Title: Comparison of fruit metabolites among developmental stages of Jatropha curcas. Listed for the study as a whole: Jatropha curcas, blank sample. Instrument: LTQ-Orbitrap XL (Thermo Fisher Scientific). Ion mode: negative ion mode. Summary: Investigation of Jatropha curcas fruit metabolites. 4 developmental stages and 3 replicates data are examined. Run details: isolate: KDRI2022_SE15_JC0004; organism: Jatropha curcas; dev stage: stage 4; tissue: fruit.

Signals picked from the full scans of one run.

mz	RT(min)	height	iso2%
1325.265	18.48	1.6e5	39
1169.276	18.48	1.5e5	-
987.667	18.48	1.5e5	-
435.059	18.48	1.4e5	-
471.113	18.48	1.3e5	-
433.040	18.48	1.1e5	-
484.074	18.48	1.0e5	-
1156.214	18.48	1.0e5	-
421.053	18.48	9.8e4	-
517.155	18.51	3.3e5	-
951.486	18.51	2.1e5	-
1437.778	18.51	2.0e5	36
451.051	18.51	9.9e4	-
1083.776	18.51	9.5e4	-
789.223	18.51	8.1e4	-
998.175	18.54	3.4e5	17
745.176	18.54	2.0e5	-
914.224	18.54	1.3e5	-
461.035	18.54	1.2e5	-
324.030	18.54	1.0e5	-
869.035	18.54	9.0e4	-
937.718	18.54	8.4e4	-
654.040	18.57	2.3e5	-
685.043	18.57	1.5e5	-
947.243	18.57	1.2e5	-
474.540	18.57	8.6e4	-
576.126	18.59	6.8e5	-
457.134	18.59	2.8e5	-
950.088	18.59	2.8e5	-
649.154	18.59	2.6e5	-
597.181	18.59	1.9e5	-
273.043	18.59	1.9e5	-
305.077	18.62	6.1e5	-
609.144	18.62	5.2e5	-
720.157	18.62	3.4e5	-
485.176	18.62	1.9e5	-
723.212	18.62	1.4e5	-
793.688	18.62	9.8e4	-
387.224	18.62	7.7e4	-
741.186	18.62	7.5e4	-
